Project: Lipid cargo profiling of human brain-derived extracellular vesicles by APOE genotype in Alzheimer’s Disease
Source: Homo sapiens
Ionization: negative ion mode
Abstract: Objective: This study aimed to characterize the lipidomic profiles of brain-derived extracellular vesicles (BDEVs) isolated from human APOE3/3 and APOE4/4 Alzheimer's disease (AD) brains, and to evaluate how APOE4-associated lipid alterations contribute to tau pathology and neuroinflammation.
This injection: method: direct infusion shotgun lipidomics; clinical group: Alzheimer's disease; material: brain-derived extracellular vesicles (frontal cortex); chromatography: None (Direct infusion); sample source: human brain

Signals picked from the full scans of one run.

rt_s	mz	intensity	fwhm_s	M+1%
123	836.849	3.0e4	7	-
125	855.506	3.5e4	13	-
125	842.549	2.5e4	6	-
127	698.604	2.1e4	6	-
127	975.836	1.9e4	5	-
127	763.554	1.8e5	2	46
127	813.549	1.7e5	2	-
127	693.472	1.6e5	2	-
127	905.658	1.6e5	2	-
127	849.549	1.6e5	3	-
127	808.527	1.6e5	3	-
127	875.659	1.6e5	3	40
127	770.954	1.6e5	19	-
127	759.519	1.5e5	3	-
127	992.926	1.5e5	2	-
127	627.477	1.5e5	2	-
127	751.549	1.5e5	2	-
127	778.517	1.4e5	3	-
127	737.997	1.4e5	2	101
127	938.834	1.4e5	3	-
127	684.608	1.4e5	3	-
127	863.640	1.4e5	3	-
127	797.567	1.3e5	3	56
127	685.592	1.3e5	3	-
127	821.632	1.3e5	2	-
127	631.544	1.3e5	2	-
127	604.516	1.2e5	2	-
127	847.554	1.2e5	2	-
127	868.952	1.2e5	2	-
127	914.640	1.2e5	2	-
127	913.582	1.2e5	3	-
127	900.625	1.2e5	3	-
127	742.498	1.2e5	3	-
127	656.511	1.2e5	2	-
127	701.495	1.1e5	3	-
127	767.543	1.1e5	2	-
127	877.628	1.1e5	2	-
127	745.559	1.1e5	2	-
127	850.647	1.1e5	2	-
127	681.504	1.1e5	3	-
127	715.005	1.1e5	4	85
127	858.625	1.1e5	3	48
127	804.541	1.0e5	2	-
127	777.565	1.0e5	3	-
127	822.530	1.0e5	3	-
127	631.509	1.0e5	2	-
127	798.530	1.0e5	2	-
127	700.501	1.0e5	2	-
127	763.570	1.0e5	2	-
127	934.943	1.0e5	2	-
127	697.611	9.7e4	2	-
127	817.536	9.5e4	2	69
127	636.352	9.4e4	3	-
127	743.487	9.2e4	2	-
127	653.493	9.0e4	2	-
127	681.579	9.0e4	2	-
127	901.547	8.8e4	2	-
127	810.565	8.7e4	3	-
127	643.555	8.5e4	3	-
127	596.357	8.4e4	3	-
127	800.510	8.3e4	2	-
127	942.928	8.2e4	2	-
127	779.580	8.1e4	3	-
127	575.482	8.1e4	10	-
127	875.679	7.9e4	2	-
127	736.487	7.7e4	4	-
127	812.581	7.7e4	4	-
127	562.315	7.4e4	3	-
127	558.284	7.4e4	3	-
127	867.596	7.4e4	3	-
127	589.498	7.3e4	10	-
127	866.660	7.1e4	3	-
127	842.935	6.8e4	3	-
127	917.541	6.7e4	3	-
127	670.592	6.7e4	3	-
127	752.562	6.6e4	3	-
127	847.663	6.6e4	3	-
127	725.939	6.6e4	4	-
127	846.623	6.4e4	3	-
127	843.632	6.2e4	3	-
127	559.954	6.1e4	3	-
127	834.951	6.1e4	2	-
127	893.538	6.1e4	3	-
127	677.493	6.1e4	3	-
127	622.373	6.1e4	10	-
127	763.526	6.1e4	3	-
127	920.946	6.0e4	4	-
127	627.532	6.0e4	3	-
127	733.491	5.9e4	5	-
127	581.373	5.9e4	11	-
127	604.480	5.8e4	4	-
127	570.466	5.8e4	3	-
127	958.923	5.5e4	4	-
127	742.942	5.5e4	3	-
127	802.959	5.4e4	6	-
127	668.379	5.1e4	4	-
127	698.973	5.0e4	6	-
127	846.504	5.0e4	13	-
127	819.553	4.9e4	12	-
127	827.521	4.7e4	3	-
127	728.481	4.5e4	4	-
127	687.479	4.5e4	4	-
127	870.515	4.5e4	8	-
127	804.515	4.5e4	3	-
128	753.506	3.3e4	7	-
128	560.591	6.6e4	10	-
128	562.588	5.5e4	19	-
128	591.404	1.8e4	4	-
130	762.522	1.5e5	7	-
130	862.554	1.4e5	7	-
130	931.520	1.4e5	6	62
130	745.504	1.4e5	6	-
130	801.549	1.3e5	6	-
130	798.552	1.3e5	7	-
130	832.551	1.2e5	5	-
130	849.663	1.2e5	6	-
130	877.674	1.2e5	6	-
130	723.480	1.1e5	6	93
130	786.567	1.0e5	2	57
130	973.785	8.4e4	5	-
130	862.609	8.4e4	3	58
130	744.520	8.2e4	9	-
130	892.535	7.7e4	7	-
130	763.570	7.4e4	5	-
130	754.517	6.5e4	7	-
130	830.520	6.4e4	6	-
130	599.321	6.4e4	4	-
130	595.388	6.2e4	4	-
130	703.521	5.5e4	6	-
130	692.944	5.5e4	4	-
130	581.329	4.9e4	5	-
130	727.529	3.8e4	5	-
130	650.369	3.7e4	6	-
130	821.535	3.7e4	7	-
130	652.480	3.3e4	9	-
131	833.520	1.5e5	3	-
131	791.558	1.5e5	2	-
131	619.416	1.4e5	2	-
131	803.564	1.4e5	3	-
131	602.520	1.3e5	7	-
131	809.517	1.3e5	3	-
131	760.949	1.3e5	9	-
131	775.534	1.2e5	3	-
131	804.541	1.1e5	2	-
131	717.527	9.7e4	6	-
131	659.520	9.6e4	5	-
131	841.581	9.4e4	6	-
131	739.005	9.4e4	5	-
131	807.502	8.6e4	3	62
131	700.989	8.1e4	4	-
131	809.554	8.0e4	6	-
131	772.552	7.9e4	6	-
131	594.380	7.7e4	2	-
131	853.579	7.5e4	7	-
131	594.342	7.5e4	3	-
131	844.608	7.2e4	6	-
131	699.981	7.1e4	7	-
131	903.611	7.0e4	3	-
131	784.514	6.9e4	7	-
131	641.351	6.6e4	6	-
131	823.532	6.6e4	6	-
131	694.475	6.5e4	6	-
131	760.551	6.3e4	7	-
131	843.597	5.9e4	4	-
131	723.498	5.8e4	6	-
131	898.509	5.5e4	6	-
131	808.565	5.5e4	3	-
131	935.670	5.3e4	6	-
131	558.594	5.2e4	13	-
131	734.500	5.0e4	6	-
131	810.946	4.9e4	7	-
131	726.481	4.8e4	3	-
131	620.357	4.7e4	6	-
131	565.440	4.3e4	3	-
131	793.559	4.0e4	4	-
131	565.334	4.0e4	6	-
132	847.663	2.9e4	5	-
132	740.539	4.4e4	7	-
133	737.495	1.6e5	2	-
133	866.593	1.3e5	5	-
133	988.846	1.1e5	7	-
133	786.568	1.1e5	4	-
133	800.509	9.2e4	2	-
133	699.479	8.5e4	6	-
133	700.486	7.8e4	3	-
133	902.936	7.2e4	15	-
133	582.284	6.8e4	5	-
133	740.483	6.4e4	6	-
133	856.536	6.3e4	7	-
133	751.529	5.6e4	7	-
133	609.950	5.5e4	5	-
133	910.939	4.8e4	5	-
133	832.609	4.8e4	7	-
133	835.647	4.8e4	5	-
133	694.957	4.7e4	8	-
133	843.633	4.6e4	4	-
133	575.445	4.4e4	10	-
133	742.942	4.3e4	4	-
133	686.605	4.1e4	5	-
133	837.624	3.7e4	6	-
133	668.379	4.2e4	3	-
133	842.935	4.0e4	6	-
134	753.506	4.6e4	6	-
134	782.548	4.4e4	3	-
134	909.874	3.6e4	4	-
134	876.878	3.2e4	4	-
134	591.404	2.8e4	5	-
134	847.627	2.8e4	3	-
135	846.504	3.5e4	8	-
136	959.869	4.1e4	3	-
136	658.573	3.2e4	4	-
136	605.474	2.1e4	4	-
138	738.961	2.1e4	5	-
138	704.962	3.5e4	4	-
139	804.516	4.7e4	12	-
139	710.953	4.3e4	3	-
139	564.585	4.0e4	6	-
139	740.984	3.7e4	4	-
140	931.520	1.7e5	5	-
140	862.555	1.6e5	6	-
140	808.528	1.5e5	6	-
140	833.520	1.5e5	6	-
140	875.659	1.4e5	6	-
140	913.583	1.4e5	5	48
140	877.675	1.3e5	6	-
140	902.607	1.3e5	6	-
140	619.417	1.2e5	6	-
140	778.578	1.2e5	6	-
140	905.658	1.2e5	6	-
140	786.567	1.2e5	6	-
140	877.629	1.2e5	7	-
140	841.581	1.1e5	6	-
140	564.331	1.0e5	6	-
140	700.487	9.5e4	5	-
140	818.550	8.6e4	6	-
140	701.495	8.3e4	6	-
140	736.488	7.6e4	7	-
140	934.539	7.1e4	6	-
140	915.644	7.0e4	3	-
140	807.503	6.7e4	6	-
140	808.511	6.6e4	6	-
140	699.981	6.6e4	6	-
140	935.671	6.6e4	8	-
140	751.530	6.5e4	8	-
140	641.351	6.3e4	5	-
140	976.932	5.5e4	6	-
140	634.337	5.3e4	7	-
140	819.520	5.2e4	7	-
140	900.527	5.1e4	7	-
140	741.992	5.0e4	6	-
140	792.938	4.7e4	4	-
140	587.319	4.4e4	4	-
140	740.539	4.3e4	3	-
140	698.973	4.2e4	5	-
140	693.472	1.8e5	6	-
140	813.549	1.6e5	6	-
140	768.516	1.5e5	6	-
140	785.555	1.5e5	6	-
140	826.941	1.4e5	6	-
140	850.647	1.3e5	6	-
140	778.517	1.1e5	6	-
140	711.981	1.1e5	6	-
140	973.839	1.1e5	6	-
140	737.495	1.1e5	6	88
140	900.625	1.1e5	6	-
140	795.597	1.0e5	5	-
140	745.560	1.0e5	7	-
140	844.536	9.7e4	6	-
140	741.505	9.6e4	6	-
140	904.950	9.5e4	6	-
140	754.539	9.1e4	6	-
140	936.844	8.5e4	6	-
140	784.515	8.2e4	6	-
140	595.388	8.1e4	6	-
140	599.321	7.6e4	6	-
140	781.537	7.4e4	5	-
140	872.843	6.9e4	6	-
140	832.645	6.9e4	6	-
140	886.943	6.6e4	6	-
140	578.276	6.3e4	6	-
140	608.321	6.2e4	9	-
140	863.613	6.1e4	4	-
140	798.564	6.0e4	4	-
140	854.521	5.9e4	5	-
140	830.555	5.8e4	14	-
140	740.013	5.8e4	4	-
140	752.851	4.4e4	5	-
141	749.534	1.1e5	7	-
141	798.531	9.0e4	6	51
141	734.500	5.2e4	5	-
142	846.660	1.7e5	3	-
142	803.565	1.7e5	4	-
142	747.499	1.7e5	6	-
142	763.554	1.7e5	6	-
142	759.519	1.7e5	6	-
142	832.551	1.7e5	3	47
142	738.503	1.6e5	6	76
142	844.564	1.6e5	3	49
142	745.504	1.6e5	6	-
142	872.676	1.6e5	7	-
142	809.517	1.6e5	3	-
142	586.316	1.5e5	6	-
142	797.566	1.5e5	3	-
142	791.557	1.5e5	5	-
142	836.580	1.5e5	6	54
142	863.640	1.5e5	6	-
142	602.520	1.4e5	5	-
142	762.522	1.4e5	6	-
142	847.555	1.4e5	5	-
142	914.640	1.4e5	5	-
142	711.479	1.3e5	6	-
142	866.593	1.3e5	6	-
142	849.662	1.2e5	6	-
142	960.937	1.2e5	5	-
142	674.485	1.2e5	6	-
142	769.505	1.2e5	7	-
142	804.956	1.2e5	18	-
142	715.005	1.2e5	6	-
142	973.786	1.2e5	3	-
142	874.610	1.1e5	6	60
142	862.610	1.1e5	5	-
142	776.560	1.1e5	6	-
142	767.544	1.1e5	6	-
142	818.532	1.0e5	2	-
142	708.439	1.0e5	6	-
142	723.480	1.0e5	3	87
142	556.318	9.9e4	6	-
142	803.529	9.6e4	5	-
142	822.530	9.5e4	6	-
142	800.510	9.5e4	6	-
142	744.520	9.4e4	6	-
142	787.856	9.2e4	14	-
142	768.958	9.2e4	6	-
142	699.479	9.2e4	6	-
142	736.506	8.7e4	6	-
142	636.352	8.7e4	5	-
142	558.333	8.7e4	7	-
142	851.639	8.6e4	5	-
142	865.574	8.6e4	5	-
142	804.541	8.4e4	6	55
142	681.580	8.3e4	6	-
142	632.493	8.3e4	7	-
142	780.570	8.2e4	5	-
142	814.525	8.1e4	14	-
142	843.597	8.0e4	6	-
142	741.490	8.0e4	5	-
142	917.542	8.0e4	5	-
142	779.521	7.9e4	6	-
142	882.514	7.8e4	8	-
142	592.363	7.8e4	6	-
142	701.997	7.6e4	5	-
142	659.539	7.6e4	6	-
142	727.475	7.6e4	6	62
142	795.520	7.6e4	5	-
142	901.629	7.5e4	6	-
142	827.521	7.3e4	3	-
142	901.547	7.3e4	5	-
142	812.582	7.2e4	3	-
142	668.576	7.0e4	6	-
142	822.634	6.6e4	6	-
142	878.669	6.5e4	6	-
142	840.536	6.4e4	6	-
142	582.284	6.3e4	6	-
142	837.624	6.2e4	6	-
142	700.989	6.1e4	4	-
142	729.564	6.0e4	7	-
142	756.519	5.9e4	7	-
142	769.520	5.8e4	6	-
142	788.976	5.5e4	5	-
142	668.380	5.2e4	6	-
142	870.514	5.1e4	6	-
142	740.524	5.1e4	7	-
142	604.480	5.0e4	3	-
142	842.552	5.0e4	5	-
142	958.923	5.0e4	5	-
142	565.440	4.5e4	9	-
142	802.960	4.4e4	9	-
142	755.543	4.2e4	5	-
142	834.951	4.0e4	10	-
142	627.477	1.1e5	6	-
142	861.663	9.0e4	6	-
143	700.501	1.1e5	6	-
143	740.483	7.2e4	4	-
143	614.529	5.1e4	14	-
143	742.942	4.4e4	4	-
145	835.628	1.3e5	2	-
145	849.549	1.7e5	2	-
145	833.520	1.5e5	2	-
145	905.658	1.3e5	3	-
145	775.534	1.3e5	3	-
145	844.608	8.1e4	2	-
145	599.321	8.0e4	2	-
145	875.613	6.6e4	6	-
145	828.578	6.6e4	11	-
145	726.482	6.3e4	3	-
145	856.499	5.5e4	6	-
145	909.643	4.9e4	4	-
145	910.940	4.8e4	3	-
145	601.324	4.8e4	6	-
145	686.605	4.1e4	4	-
